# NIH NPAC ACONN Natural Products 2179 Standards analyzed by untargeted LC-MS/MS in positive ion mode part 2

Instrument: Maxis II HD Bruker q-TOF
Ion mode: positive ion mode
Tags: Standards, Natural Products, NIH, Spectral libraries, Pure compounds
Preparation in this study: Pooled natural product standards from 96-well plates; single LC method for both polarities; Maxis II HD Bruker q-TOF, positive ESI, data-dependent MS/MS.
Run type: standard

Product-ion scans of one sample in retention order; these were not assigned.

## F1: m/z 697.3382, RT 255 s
139.077 3
151.076 38
152.080 4
162.071 2
165.091 15
167.073 3
176.086 3
179.074 2
179.109 4
186.102 10
187.075 3
187.111 2
191.107 3
202.099 41
203.105 5
205.126 3
217.123 100
218.126 8
233.121 2
235.133 19
236.139 2
351.165 2
463.210 2
473.197 2
541.259 3
679.329 5
680.333 3
697.337 4

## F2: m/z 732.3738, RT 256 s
139.077 15
151.076 66
165.055 9
165.091 17
167.069 8
179.104 9
186.103 16
191.110 12
202.100 31
203.105 17
204.111 4
217.122 100
218.129 17
227.076 5
235.132 35
253.085 5
265.124 5
279.112 5
293.110 5
421.195 4
491.202 11
509.227 5
559.287 6
679.327 13
680.334 12
681.331 4
697.347 14
698.350 8

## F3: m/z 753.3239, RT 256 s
159.043 1
175.035 2
176.052 1
189.059 1
201.058 2
202.056 1
216.075 10
270.134 1
287.208 1
351.858 1
381.172 1
518.202 1
528.227 1
529.220 3
530.235 3
531.223 2
532.153 1
532.204 3
533.219 1
542.225 3
543.236 16
544.131 1
544.240 4
545.230 2
546.145 1
559.239 7
560.233 2
753.327 100

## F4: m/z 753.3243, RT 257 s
137.064 2
175.037 1
176.047 1
201.055 6
203.074 2
216.078 12
217.080 2
220.057 1
326.127 2
332.147 1
390.037 1
396.155 1
407.159 1
511.935 1
513.220 2
518.182 2
528.866 1
529.220 6
532.217 5
543.234 17
544.236 9
545.194 4
545.234 4
546.223 3
559.236 9
560.156 2
712.991 1
753.327 100

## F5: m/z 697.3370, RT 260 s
139.077 5
151.077 62
165.053 5
165.092 44
166.096 4
167.070 6
179.107 6
186.104 31
187.111 6
201.091 7
202.100 45
203.107 6
205.121 6
217.123 100
218.127 16
235.133 8
255.098 5
268.108 4
283.095 4
299.092 9
307.132 5
309.144 6
324.172 8
325.175 4
339.158 7
355.161 6
679.336 8
697.338 7

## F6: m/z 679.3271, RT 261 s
150.066 4
151.076 22
165.056 6
165.091 14
173.107 4
186.105 29
187.076 6
187.112 4
189.088 4
201.086 4
202.098 58
217.074 4
217.122 100
218.126 15
238.078 4
253.094 5
284.102 5
295.140 4
299.052 5
299.092 27
307.130 5
309.157 8
324.176 4
339.163 15
340.170 4
475.210 6
545.535 3
679.323 23

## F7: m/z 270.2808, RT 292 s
86.062 12
91.069 9
105.069 10
116.970 6
131.973 8
135.965 9
164.090 7
179.043 7
213.136 10
270.279 100

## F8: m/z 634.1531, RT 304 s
80.904 3
97.064 3
102.097 3
145.104 2
150.042 2
151.070 3
225.041 5
227.046 3
288.006 2
304.025 3
311.288 2
357.011 2
360.011 2
361.089 3
375.106 2
377.079 3
425.336 2
433.088 3
464.226 2
465.253 2
467.298 3
476.192 3
492.747 2
545.051 2
593.114 2
616.310 4
632.605 4
634.154 100

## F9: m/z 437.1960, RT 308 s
83.009 1
86.094 2
143.001 1
169.047 1
175.077 1
226.108 1
235.041 1
243.042 1
251.124 2
263.858 1
269.017 1
274.948 2
285.946 1
286.834 1
303.054 2
304.126 1
310.311 1
311.324 1
352.116 1
359.228 1
372.780 1
394.334 1
398.167 1
403.317 1
413.178 2
437.196 100

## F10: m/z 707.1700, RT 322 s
80.948 1
91.057 1
107.954 1
123.039 1
162.115 1
164.099 1
184.893 1
225.071 1
227.039 2
269.725 1
285.810 1
287.024 1
315.176 1
357.065 2
367.257 1
371.142 1
371.810 1
373.794 1
381.306 1
429.028 1
432.074 1
491.284 1
539.320 1
570.192 1
619.162 1
642.961 1
645.049 1
707.172 100

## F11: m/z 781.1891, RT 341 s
73.045 1
91.058 2
97.101 1
118.087 1
167.054 2
213.971 1
223.065 2
226.052 2
227.012 1
227.043 2
227.100 1
233.030 1
261.902 1
266.143 1
285.023 2
285.890 1
287.020 2
288.035 1
301.063 3
326.251 1
355.071 1
373.094 1
431.099 2
493.429 1
622.283 1
740.944 1
779.524 1
781.188 100

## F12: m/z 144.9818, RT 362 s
80.938 7
90.936 6
121.967 100
122.967 7
123.966 9
131.964 30
141.952 6

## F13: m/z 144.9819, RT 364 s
98.947 14
103.959 5
110.937 6
121.936 3
121.967 100
123.964 4
131.965 29

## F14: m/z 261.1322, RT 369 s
92.949 3
96.965 3
116.973 2
122.944 3
123.038 3
128.063 3
133.064 5
134.093 2
145.067 5
160.115 6
162.106 2
164.967 3
170.999 9
172.964 3
172.993 3
176.001 4
180.991 2
189.012 4
190.999 3
194.014 3
208.896 5
209.896 2
228.897 12
234.907 2
245.062 2
246.911 2
251.913 10
261.132 100

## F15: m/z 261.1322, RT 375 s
77.040 4
105.068 6
110.960 4
115.966 8
121.067 4
123.041 5
125.084 4
140.932 3
145.073 4
147.081 4
150.064 6
152.955 4
152.986 5
154.945 4
154.969 8
162.964 3
171.001 10
172.963 12
189.007 6
189.101 6
193.970 5
194.012 9
202.944 4
214.989 5
233.900 4
238.000 3
244.173 3
261.131 100

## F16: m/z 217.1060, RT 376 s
80.949 13
90.981 12
118.987 7
135.926 9
139.924 6
146.999 7
159.081 9
170.951 6
173.015 9
217.109 100

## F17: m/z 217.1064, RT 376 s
79.021 9
80.949 25
94.900 7
125.094 5
133.931 7
134.061 14
181.972 5
217.105 100

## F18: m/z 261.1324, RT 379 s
74.937 5
95.052 5
110.965 6
116.972 5
118.078 4
121.931 8
122.057 5
128.066 6
133.972 10
137.058 4
144.055 6
145.067 11
147.089 5
149.061 7
170.997 18
188.999 6
189.095 10
194.015 10
202.950 5
212.018 5
214.970 8
229.878 5
233.897 5
237.893 5
238.006 14
238.877 8
256.888 5
261.130 100

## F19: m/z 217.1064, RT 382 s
80.945 10
133.067 9
144.960 7
155.952 6
169.067 11
217.105 100

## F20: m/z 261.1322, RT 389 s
92.952 5
105.033 3
110.083 7
111.045 3
111.080 4
116.970 8
120.921 4
124.936 7
128.062 4
135.893 4
146.065 4
149.074 4
152.951 5
154.945 4
156.965 15
161.098 4
170.996 15
173.963 3
180.992 3
189.002 4
194.014 8
203.875 4
206.111 3
210.885 6
220.880 7
228.891 4
230.877 4
261.132 100

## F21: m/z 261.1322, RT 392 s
74.937 1
83.048 3
92.950 7
96.084 3
105.071 11
107.952 4
110.960 4
121.067 6
142.947 4
146.049 4
149.034 3
156.966 4
170.999 11
172.993 3
189.011 5
190.021 4
190.994 2
194.010 13
195.013 3
199.070 3
200.879 5
210.882 5
228.896 5
231.146 3
238.795 2
245.154 5
261.132 100

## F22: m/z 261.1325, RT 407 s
93.958 3
95.119 3
106.928 5
110.959 3
115.964 3
116.970 10
145.080 6
151.109 3
152.981 5
156.970 5
162.981 4
163.067 4
164.085 4
164.106 7
170.109 5
170.999 6
176.072 3
180.120 4
180.992 4
194.010 6
218.109 4
227.061 4
227.143 3
233.895 4
245.155 4
247.161 4
253.914 3
261.131 100

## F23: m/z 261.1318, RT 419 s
92.949 4
95.951 4
103.056 3
107.049 7
116.977 5
117.069 4
129.072 2
131.050 3
132.989 4
145.066 3
149.117 3
154.955 5
156.962 4
161.099 4
162.091 2
163.074 3
170.997 12
171.065 3
178.162 5
180.926 3
189.009 5
190.987 2
220.170 2
230.122 4
230.881 5
238.884 4
246.904 2
261.130 100

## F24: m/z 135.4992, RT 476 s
71.920 12
72.936 27
74.969 8
76.997 10
77.987 11
79.054 6
85.999 44
86.992 100
87.903 10
87.927 4
90.948 46
95.009 68
95.999 17
96.874 3
97.008 6
99.947 3
100.946 7
100.983 10
104.015 17
106.926 12
106.973 4
107.943 6
107.963 8
108.958 25
116.007 6
116.906 7
119.954 4
125.963 9

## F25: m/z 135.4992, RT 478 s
70.939 4
72.936 40
77.988 26
86.001 26
86.993 42
87.904 7
89.959 5
90.948 34
92.937 5
92.952 5
94.980 13
95.008 100
95.942 4
95.998 43
96.080 5
97.005 6
98.965 5
99.962 7
100.945 6
102.953 6
104.014 38
106.966 7
107.989 5
109.990 7
116.005 6
117.948 5
117.975 5
125.960 4

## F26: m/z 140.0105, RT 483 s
73.942 10
78.996 100
87.931 15
88.992 57
90.979 15
97.008 91
99.002 93
101.994 30
106.007 12
106.954 6
108.991 9
109.992 11
111.003 17
115.019 8
116.975 12
117.018 32
120.022 9
124.966 93
125.002 18
125.933 8
125.972 67
127.974 9
129.969 23

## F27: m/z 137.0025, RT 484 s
74.011 6
74.971 4
76.981 3
76.998 7
77.986 26
78.100 2
78.993 6
86.002 35
86.093 2
86.993 92
87.998 11
89.011 3
90.945 6
91.996 2
95.009 100
95.065 2
95.998 88
96.089 2
97.002 2
102.953 8
104.014 59
105.018 3
106.999 2
108.009 4
111.124 3
116.005 18
116.994 5
125.010 10

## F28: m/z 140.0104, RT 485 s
78.995 37
87.999 20
88.995 36
90.987 12
91.001 14
92.983 14
97.009 100
99.002 85
99.994 16
101.005 13
102.872 9
104.959 13
105.968 8
110.008 9
111.006 14
117.017 70
118.021 15
120.024 13
121.004 28
121.997 15
122.018 10
122.984 21
124.968 99
125.972 20
126.982 29
135.024 11

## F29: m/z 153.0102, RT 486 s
70.940 4
72.935 20
78.996 39
79.020 20
87.905 14
90.947 53
90.978 11
97.008 100
100.941 6
100.995 5
101.016 9
105.916 4
108.945 8
108.959 11
109.010 13
110.020 13
115.018 5
117.917 4
118.015 13
120.944 6
123.009 19
132.941 4
138.952 4
138.999 7
140.981 26
141.016 37
141.990 14
150.954 12

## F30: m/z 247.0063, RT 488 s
80.994 3
90.904 10
99.005 5
109.976 4
124.087 3
125.002 18
125.974 5
126.926 3
134.979 2
140.997 14
142.083 2
143.013 48
143.984 38
153.895 11
157.013 6
159.007 100
160.010 1
168.918 17
168.992 33
171.904 16
171.984 2
180.119 2
186.929 44
187.002 61
187.935 2
187.962 2
189.917 9
199.046 2

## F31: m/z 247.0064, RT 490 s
78.998 3
90.902 5
97.005 3
108.914 2
109.979 2
123.006 3
124.087 2
125.002 24
125.974 4
126.925 4
137.968 2
140.998 11
143.011 29
143.984 40
144.931 3
153.896 12
159.008 100
168.917 20
168.992 27
171.906 33
171.980 2
172.965 2
173.902 2
185.005 5
186.930 26
187.003 68
189.915 10
205.934 2

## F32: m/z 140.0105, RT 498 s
75.074 7
78.014 9
78.995 28
80.990 13
87.999 7
88.992 16
90.977 8
97.008 100
98.982 5
99.003 48
106.964 5
107.964 8
110.014 13
123.978 7
124.961 15
131.998 5

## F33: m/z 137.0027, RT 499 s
74.002 10
74.103 3
77.976 5
77.988 10
78.990 5
79.018 8
83.014 5
85.002 3
86.003 53
86.990 55
88.006 6
88.028 4
93.960 5
95.009 73
95.999 100
97.003 5
102.955 13
104.014 27
105.051 2
106.891 2
107.000 4
107.991 5
108.960 3
116.007 13
118.949 8
125.012 6

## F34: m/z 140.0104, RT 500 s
78.985 10
83.950 14
88.989 22
96.936 6
97.008 100
97.068 4
99.003 49
104.957 11
105.935 16
108.987 6
111.956 9
117.000 8
119.002 11
120.023 11
122.982 12
124.966 60
125.001 19
136.958 11

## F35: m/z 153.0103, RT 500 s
72.937 14
78.996 37
79.021 14
87.904 7
88.986 10
90.948 26
90.979 5
97.008 100
100.945 5
101.014 5
104.996 17
106.973 6
107.984 5
108.959 6
108.993 7
109.010 8
115.003 4
118.021 7
120.024 5
123.008 8
125.998 5
135.930 12
138.955 9
139.001 7
140.981 21
141.014 13
141.981 6
150.952 5

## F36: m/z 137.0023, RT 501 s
72.936 4
77.989 31
78.010 6
86.002 38
86.964 6
86.993 100
87.982 5
87.996 8
88.012 7
88.913 3
90.945 3
95.008 51
95.129 6
95.964 7
95.999 73
97.005 31
98.901 3
100.002 10
100.937 3
102.952 4
104.014 60
108.011 4
109.990 9
116.008 32
116.999 8
118.947 4
122.970 6
125.011 31

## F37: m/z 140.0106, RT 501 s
76.965 31
78.994 26
80.992 21
86.992 25
87.956 20
87.976 24
87.989 23
92.982 16
95.031 18
97.006 100
99.002 39
104.959 27
106.955 14
108.999 35
110.009 53
117.015 22
123.979 36
124.964 30
125.975 20
127.000 28
135.958 21

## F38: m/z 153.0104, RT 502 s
72.936 14
78.996 40
79.020 11
87.906 9
88.966 6
88.990 9
90.948 8
97.008 100
100.943 8
101.014 19
104.960 10
104.996 11
106.973 7
108.959 9
108.988 9
109.012 6
110.015 17
118.024 5
120.941 6
122.970 5
123.010 14
127.002 7
138.953 4
139.000 9
140.982 26
141.016 19
141.988 14
150.956 6

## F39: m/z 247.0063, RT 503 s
90.904 16
99.004 5
108.911 6
109.977 4
125.001 25
125.975 6
140.996 21
141.991 4
143.013 47
143.983 24
144.018 4
153.895 11
157.014 3
159.007 100
160.010 5
161.014 3
168.919 15
168.993 40
171.905 27
171.977 5
177.015 4
185.009 3
186.927 36
186.972 3
187.003 58
189.916 5
190.918 3
204.939 9

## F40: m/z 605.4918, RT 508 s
95.010 7
137.924 23
152.947 66
153.955 10
154.945 6
155.006 7
155.935 32
170.959 100
171.963 10
172.952 7
175.991 6
188.970 31
233.980 6
247.927 9
248.932 10
250.905 7
321.938 11
448.857 5
453.957 8
536.485 22
536.743 9
544.987 8
545.489 81
545.988 37
546.490 11
565.959 9
575.498 12
575.990 10
